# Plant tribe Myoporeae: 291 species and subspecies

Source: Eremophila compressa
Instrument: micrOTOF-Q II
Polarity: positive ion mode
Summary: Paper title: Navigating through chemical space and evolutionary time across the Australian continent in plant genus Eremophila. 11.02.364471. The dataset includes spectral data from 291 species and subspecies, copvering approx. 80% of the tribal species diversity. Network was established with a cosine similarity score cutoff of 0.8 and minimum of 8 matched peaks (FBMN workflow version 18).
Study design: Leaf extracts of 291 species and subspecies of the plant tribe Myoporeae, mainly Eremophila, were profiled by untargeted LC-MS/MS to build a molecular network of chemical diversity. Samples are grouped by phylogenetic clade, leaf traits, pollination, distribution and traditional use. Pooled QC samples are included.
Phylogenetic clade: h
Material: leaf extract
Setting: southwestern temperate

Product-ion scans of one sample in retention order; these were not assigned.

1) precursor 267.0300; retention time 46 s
# BIG PEAKS [>25%]
98.976; 161.011
# MID-SIZE PEAKS [5-25%]
104.107; 116.986; 124.992; 128.982; 131.000; 155.001; 158.997; 167.007; 179.022; 221.031; 221.079; 239.041

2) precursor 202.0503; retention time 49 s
# BIG PEAKS [>25%]
98.976; 111.022; 120.024
# MID-SIZE PEAKS [5-25%]
73.031; 80.002; 84.004; 89.007; 98.013; 102.017; 110.978; 112.993; 124.992; 128.979; 129.031

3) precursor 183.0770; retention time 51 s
# BIG PEAKS [>25%]
69.033; 85.029
# MID-SIZE PEAKS [5-25%]
61.027; 71.052; 81.033; 83.051; 87.046; 99.043; 111.040
# SMALL PEAKS [<5%]
109.024

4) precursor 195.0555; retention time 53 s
# BIG PEAKS [>25%]
77.038; 91.055; 93.069; 103.054; 121.066; 149.059
# MID-SIZE PEAKS [5-25%]
79.054; 81.069; 95.046; 105.045; 105.073; 109.062; 122.070; 177.065

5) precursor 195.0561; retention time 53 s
# BIG PEAKS [>25%]
77.039; 91.054; 93.071; 103.054; 121.066
# MID-SIZE PEAKS [5-25%]
79.056; 81.070; 92.057; 105.045; 105.072; 109.064; 122.070; 149.059; 177.059

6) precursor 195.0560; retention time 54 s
# BIG PEAKS [>25%]
77.039; 91.055; 93.070; 103.054; 121.066
# MID-SIZE PEAKS [5-25%]
79.055; 81.069; 92.060; 105.044; 105.070; 122.069; 131.048; 134.035; 149.061

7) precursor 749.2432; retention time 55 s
# BIG PEAKS [>25%]
195.065; 213.076
# MID-SIZE PEAKS [5-25%]
149.060; 167.071; 177.053; 196.068; 214.078; 215.090; 357.118
# SMALL PEAKS [<5%]
163.060; 193.083; 197.082; 325.114; 375.133

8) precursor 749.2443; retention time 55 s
# BIG PEAKS [>25%]
195.066; 213.077
# MID-SIZE PEAKS [5-25%]
149.061; 167.071; 177.055; 196.068; 214.079
# SMALL PEAKS [<5%]
163.059; 197.082; 215.088; 339.112; 357.116; 375.132

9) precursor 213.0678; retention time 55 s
# BIG PEAKS [>25%]
81.071; 91.055; 93.070; 121.064
# MID-SIZE PEAKS [5-25%]
77.042; 79.053; 95.082; 97.031; 103.053; 105.071; 107.051; 109.065; 122.068; 149.061

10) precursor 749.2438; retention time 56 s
# BIG PEAKS [>25%]
195.066; 213.076
# MID-SIZE PEAKS [5-25%]
149.060; 167.070; 177.054; 196.070; 214.078
# SMALL PEAKS [<5%]
163.058; 197.081; 215.088; 325.113; 339.105; 357.117; 375.134

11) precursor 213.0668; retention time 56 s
# BIG PEAKS [>25%]
81.069; 121.064
# MID-SIZE PEAKS [5-25%]
77.040; 79.053; 91.054; 93.071; 95.085; 97.027; 103.056; 105.070; 109.063; 133.067; 149.059; 151.078

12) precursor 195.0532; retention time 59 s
# BIG PEAKS [>25%]
77.038; 91.054; 93.071; 103.055; 121.064
# MID-SIZE PEAKS [5-25%]
78.038; 79.054; 81.034; 81.070; 105.070; 109.069; 122.072; 149.061; 162.059

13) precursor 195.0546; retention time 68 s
# BIG PEAKS [>25%]
77.039; 91.053; 93.071; 121.063
# MID-SIZE PEAKS [5-25%]
79.054; 81.072; 95.048; 98.868; 103.055; 105.040; 105.072; 122.073; 137.095; 149.060

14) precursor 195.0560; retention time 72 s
# BIG PEAKS [>25%]
77.038; 91.054; 93.071; 103.056; 121.064
# MID-SIZE PEAKS [5-25%]
79.054; 81.068; 109.064; 122.067; 131.049; 149.062; 150.056
# SMALL PEAKS [<5%]
95.049; 105.072

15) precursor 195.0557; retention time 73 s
# BIG PEAKS [>25%]
77.038; 91.055; 93.070; 121.065
# MID-SIZE PEAKS [5-25%]
78.042; 79.055; 81.034; 81.071; 92.058; 103.056; 105.070; 122.068; 149.060
# SMALL PEAKS [<5%]
107.053

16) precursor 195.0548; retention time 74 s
# BIG PEAKS [>25%]
77.038; 91.055; 93.070; 103.054; 121.065
# MID-SIZE PEAKS [5-25%]
79.055; 81.032; 81.070; 92.060; 105.068; 109.065; 122.068; 149.062
# SMALL PEAKS [<5%]
104.057

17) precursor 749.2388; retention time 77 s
# BIG PEAKS [>25%]
195.065; 213.076
# MID-SIZE PEAKS [5-25%]
149.060; 167.071; 177.055; 196.068; 214.078
# SMALL PEAKS [<5%]
163.060; 325.114; 357.122; 375.126

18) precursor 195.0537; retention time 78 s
# BIG PEAKS [>25%]
77.038; 91.055; 93.070; 121.065
# MID-SIZE PEAKS [5-25%]
79.054; 81.033; 81.069; 94.071; 95.049; 103.055; 105.045; 122.067; 131.049; 149.061

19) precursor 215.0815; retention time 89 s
# BIG PEAKS [>25%]
81.070; 105.068; 109.065; 133.064
# MID-SIZE PEAKS [5-25%]
79.053; 83.056; 91.056; 95.089; 97.028; 110.066; 121.064; 123.080; 151.073; 161.064

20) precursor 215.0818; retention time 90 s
# BIG PEAKS [>25%]
79.055; 81.070; 105.072; 109.065; 133.068
# MID-SIZE PEAKS [5-25%]
81.039; 82.075; 93.074; 95.085; 97.030; 103.055; 121.065; 123.081; 151.077

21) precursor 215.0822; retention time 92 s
# BIG PEAKS [>25%]
81.070; 105.071; 109.064; 133.066
# MID-SIZE PEAKS [5-25%]
65.039; 79.054; 83.053; 91.054; 93.069; 95.087; 97.030; 123.079; 151.072; 161.062

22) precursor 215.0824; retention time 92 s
# BIG PEAKS [>25%]
81.069; 105.071; 109.064; 133.067
# MID-SIZE PEAKS [5-25%]
67.051; 79.053; 82.074; 91.054; 95.047; 95.087; 108.053; 123.083; 151.075; 161.062

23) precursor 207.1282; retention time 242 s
# BIG PEAKS [>25%]
67.056; 95.086
# MID-SIZE PEAKS [5-25%]
77.056; 79.055; 81.071; 83.085; 91.056; 93.070; 105.070; 107.086; 119.088; 121.106; 123.079; 149.097

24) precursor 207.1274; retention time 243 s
# BIG PEAKS [>25%]
67.054; 95.087
# MID-SIZE PEAKS [5-25%]
79.052; 81.068; 85.063; 91.052; 93.069; 96.092; 105.069; 107.087; 119.084; 120.094; 121.105; 123.085

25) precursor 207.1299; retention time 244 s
# BIG PEAKS [>25%]
95.085
# MID-SIZE PEAKS [5-25%]
65.039; 67.055; 79.053; 81.069; 91.056; 93.072; 96.088; 107.087; 109.063; 119.086; 121.096; 123.081; 149.095

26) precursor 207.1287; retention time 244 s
# BIG PEAKS [>25%]
67.055; 95.086
# MID-SIZE PEAKS [5-25%]
79.054; 91.055; 93.068; 95.050; 96.091; 107.084; 119.087; 121.101; 123.080; 123.117; 131.089
# SMALL PEAKS [<5%]
105.074

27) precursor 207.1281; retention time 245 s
# BIG PEAKS [>25%]
67.053; 95.086
# MID-SIZE PEAKS [5-25%]
79.055; 81.066; 91.055; 93.072; 105.068; 107.087; 119.086; 123.081; 131.086; 149.097; 151.067; 161.119

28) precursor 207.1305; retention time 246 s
# BIG PEAKS [>25%]
67.053; 95.086
# MID-SIZE PEAKS [5-25%]
68.057; 91.054; 93.071; 96.089; 105.067; 107.082; 109.097; 119.085; 120.097; 121.104; 123.078; 131.081

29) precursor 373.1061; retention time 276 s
# BIG PEAKS [>25%]
105.034; 179.069
# MID-SIZE PEAKS [5-25%]
106.037; 141.017; 180.077; 197.079
# SMALL PEAKS [<5%]
69.039; 77.039; 95.016; 113.021; 113.051; 123.041; 133.105; 292.098

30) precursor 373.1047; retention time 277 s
# BIG PEAKS [>25%]
105.033
# MID-SIZE PEAKS [5-25%]
141.016; 179.070; 197.081
# SMALL PEAKS [<5%]
69.033; 77.037; 97.024; 106.036; 123.043; 131.028; 216.993

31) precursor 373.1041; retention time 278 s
# BIG PEAKS [>25%]
105.033
# MID-SIZE PEAKS [5-25%]
106.038; 141.018; 179.070; 180.072
# SMALL PEAKS [<5%]
85.025; 95.047; 113.024; 123.047; 159.033; 180.111; 197.079

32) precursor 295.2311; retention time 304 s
# BIG PEAKS [>25%]
70.065; 178.160
# MID-SIZE PEAKS [5-25%]
67.050; 72.080; 76.075; 107.083; 109.103; 110.096; 120.081; 139.056; 179.121; 179.161
# SMALL PEAKS [<5%]
162.150

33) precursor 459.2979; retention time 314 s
# BIG PEAKS [>25%]
180.174
# MID-SIZE PEAKS [5-25%]
181.180; 459.302
# SMALL PEAKS [<5%]
135.076; 142.087; 180.112; 443.277; 457.333

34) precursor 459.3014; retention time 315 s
# BIG PEAKS [>25%]
180.175
# MID-SIZE PEAKS [5-25%]
181.177; 181.219; 459.304
# SMALL PEAKS [<5%]
182.180; 191.062; 209.118

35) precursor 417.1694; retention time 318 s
# BIG PEAKS [>25%]
121.101; 149.096
# MID-SIZE PEAKS [5-25%]
85.029; 93.070; 105.069; 122.105; 141.017; 150.098; 167.070; 167.107; 241.141
# SMALL PEAKS [<5%]
103.052; 107.086; 113.024

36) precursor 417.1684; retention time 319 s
# BIG PEAKS [>25%]
121.100; 149.096
# MID-SIZE PEAKS [5-25%]
93.071; 105.070; 113.025; 141.016; 150.098; 161.089; 167.111; 180.102
# SMALL PEAKS [<5%]
97.061; 122.103; 167.074; 181.060

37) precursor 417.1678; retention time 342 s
# BIG PEAKS [>25%]
121.102; 149.097
# MID-SIZE PEAKS [5-25%]
79.055; 93.068; 122.107; 141.023; 150.101; 167.105; 241.144
# SMALL PEAKS [<5%]
75.050; 85.030; 113.027; 131.090; 223.145

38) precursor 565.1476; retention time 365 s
# BIG PEAKS [>25%]
271.062; 273.072; 433.116
# MID-SIZE PEAKS [5-25%]
272.068; 297.119; 369.098; 434.119; 434.181

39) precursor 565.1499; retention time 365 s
# BIG PEAKS [>25%]
271.059; 273.079; 433.109
# MID-SIZE PEAKS [5-25%]
272.064; 434.112
# SMALL PEAKS [<5%]
111.089; 229.115; 249.136; 274.069; 339.087; 435.114; 512.691

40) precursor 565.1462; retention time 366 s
# BIG PEAKS [>25%]
271.062; 433.116
# MID-SIZE PEAKS [5-25%]
272.064; 273.077; 434.131
# SMALL PEAKS [<5%]
133.054; 274.065; 401.158; 405.110; 435.122

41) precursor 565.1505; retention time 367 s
# BIG PEAKS [>25%]
271.061; 433.112
# MID-SIZE PEAKS [5-25%]
272.063; 273.075; 434.111
# SMALL PEAKS [<5%]
73.028; 271.174; 274.096; 433.309; 435.128; 565.156

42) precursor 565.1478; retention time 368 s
# BIG PEAKS [>25%]
271.059; 433.114
# MID-SIZE PEAKS [5-25%]
272.065; 273.075; 434.110
# SMALL PEAKS [<5%]
435.112; 512.355

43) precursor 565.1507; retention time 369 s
# BIG PEAKS [>25%]
271.060; 433.113
# MID-SIZE PEAKS [5-25%]
272.062; 273.074; 434.121
# SMALL PEAKS [<5%]
133.052

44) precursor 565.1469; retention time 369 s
# BIG PEAKS [>25%]
271.060; 433.112
# MID-SIZE PEAKS [5-25%]
272.064; 273.076; 434.116
# SMALL PEAKS [<5%]
435.130

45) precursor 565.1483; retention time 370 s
# BIG PEAKS [>25%]
271.058; 433.113
# MID-SIZE PEAKS [5-25%]
272.062; 273.074; 434.122
# SMALL PEAKS [<5%]
73.028; 369.147; 433.229

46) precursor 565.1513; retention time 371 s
# BIG PEAKS [>25%]
271.060; 433.112
# MID-SIZE PEAKS [5-25%]
272.061; 273.074; 434.122
# SMALL PEAKS [<5%]
73.028

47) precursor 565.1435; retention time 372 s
# BIG PEAKS [>25%]
271.059; 433.113
# MID-SIZE PEAKS [5-25%]
272.066; 273.078; 434.121

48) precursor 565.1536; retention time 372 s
# BIG PEAKS [>25%]
271.060; 433.113
# MID-SIZE PEAKS [5-25%]
272.064; 273.077; 434.123

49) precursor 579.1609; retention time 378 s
# BIG PEAKS [>25%]
271.061; 433.112
# MID-SIZE PEAKS [5-25%]
85.027; 272.064; 434.122
# SMALL PEAKS [<5%]
71.048; 129.059; 273.071

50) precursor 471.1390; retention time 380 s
# BIG PEAKS [>25%]
163.039
# MID-SIZE PEAKS [5-25%]
71.049; 85.029; 164.043; 325.097
# SMALL PEAKS [<5%]
73.033; 89.041; 111.046; 129.053; 137.051; 165.049; 273.103; 309.098

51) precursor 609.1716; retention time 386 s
# BIG PEAKS [>25%]
301.070; 463.126
# MID-SIZE PEAKS [5-25%]
302.075; 464.147
# SMALL PEAKS [<5%]
71.050; 85.028; 129.054; 219.103; 303.085; 304.077; 439.521; 465.111; 609.180

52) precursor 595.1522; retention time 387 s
# BIG PEAKS [>25%]
301.071; 463.122
# MID-SIZE PEAKS [5-25%]
302.070; 464.131; 595.146
# SMALL PEAKS [<5%]
73.030; 111.090; 143.104; 303.101

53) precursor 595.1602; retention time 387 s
# BIG PEAKS [>25%]
301.070; 463.124
# MID-SIZE PEAKS [5-25%]
302.074; 464.125; 595.159
# SMALL PEAKS [<5%]
73.023; 143.104; 207.038; 217.157; 238.224; 303.128; 561.244

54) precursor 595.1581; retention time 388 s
# BIG PEAKS [>25%]
301.072; 463.124
# MID-SIZE PEAKS [5-25%]
302.071; 464.123
# SMALL PEAKS [<5%]
73.031; 145.042; 301.223; 465.130

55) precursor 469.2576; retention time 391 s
# BIG PEAKS [>25%]
83.085; 157.161; 175.170
# MID-SIZE PEAKS [5-25%]
69.071; 85.030; 97.031; 97.101; 113.134; 115.039; 127.037; 133.051; 158.159; 163.045; 176.179

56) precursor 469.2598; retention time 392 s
# BIG PEAKS [>25%]
83.085; 133.049; 157.158; 175.169
# MID-SIZE PEAKS [5-25%]
69.069; 81.070; 84.088; 85.029; 97.027; 97.100; 139.151; 158.164; 163.038; 176.171

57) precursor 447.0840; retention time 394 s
# BIG PEAKS [>25%]
271.059; 287.053
# MID-SIZE PEAKS [5-25%]
180.109; 251.159; 272.062

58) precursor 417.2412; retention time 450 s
# BIG PEAKS [>25%]
125.096; 143.107
# MID-SIZE PEAKS [5-25%]
71.049; 107.084; 119.087; 127.113; 133.101; 135.117; 144.108; 145.102; 147.115; 201.164; 219.173; 220.190

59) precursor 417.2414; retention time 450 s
# BIG PEAKS [>25%]
125.095; 127.111; 143.107; 145.101
# MID-SIZE PEAKS [5-25%]
71.050; 97.098; 105.073; 109.103; 119.084; 121.101; 133.102; 147.120; 201.162; 219.169

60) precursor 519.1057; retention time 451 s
# BIG PEAKS [>25%]
271.060
# MID-SIZE PEAKS [5-25%]
163.084; 207.064; 272.063
# SMALL PEAKS [<5%]
272.138
